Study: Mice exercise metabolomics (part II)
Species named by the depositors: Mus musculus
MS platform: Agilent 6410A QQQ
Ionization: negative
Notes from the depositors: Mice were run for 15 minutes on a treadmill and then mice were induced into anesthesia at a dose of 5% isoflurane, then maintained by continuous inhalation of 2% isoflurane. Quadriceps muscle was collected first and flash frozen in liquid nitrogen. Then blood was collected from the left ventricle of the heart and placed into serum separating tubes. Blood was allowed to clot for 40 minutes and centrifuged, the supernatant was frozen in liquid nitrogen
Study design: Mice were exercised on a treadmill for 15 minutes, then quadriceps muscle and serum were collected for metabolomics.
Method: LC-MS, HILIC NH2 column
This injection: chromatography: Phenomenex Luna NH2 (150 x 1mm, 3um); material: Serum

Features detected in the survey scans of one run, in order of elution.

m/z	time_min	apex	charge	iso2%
176.053	27.09	2.0e3	-	-
936.137	27.11	4.5e3	-	-
935.128	27.11	1.7e3	-	-
283.270	27.13	4.7e3	-	-
1125.568	27.13	1.6e3	-	-
1001.765	27.14	6.5e3	-	-
977.912	27.14	3.1e3	-	-
1099.907	27.16	2.7e3	-	-
977.681	27.16	2.6e3	-	-
487.288	27.16	2.1e3	-	-
1099.791	27.18	2.2e3	-	-
1084.153	27.21	2.6e3	-	-
1159.066	27.21	2.1e3	-	-
208.078	27.21	2.0e3	-	-
1100.658	27.21	1.8e3	-	-
285.104	27.21	1.5e3	-	-
1084.530	27.23	2.8e3	-	-
1084.281	27.23	2.0e3	-	-
227.205	27.23	1.4e3	-	-
989.809	27.23	1.3e3	-	-
235.186	27.24	2.6e3	-	-
1100.164	27.26	2.6e3	-	-
1100.285	27.26	2.5e3	-	-
963.581	27.26	2.3e3	-	-
136.943	27.26	1.8e3	-	-
880.017	27.28	1.5e3	-	-
963.464	27.28	1.5e3	-	-
1100.154	27.31	1.9e3	-	-
325.030	27.31	1.3e3	-	-
197.813	27.36	1.8e3	-	-
261.063	27.43	1.6e3	-	-
325.024	27.44	2.1e3	-	-
234.926	27.44	1.4e3	-	-
274.056	27.44	1.3e3	-	-
336.906	27.44	1.3e3	-	-
255.237	27.46	5.1e3	-	-
176.050	27.46	1.9e3	-	-
173.962	27.46	1.3e3	-	-
288.915	27.51	3.8e3	-	-
195.818	27.51	1.4e3	-	-
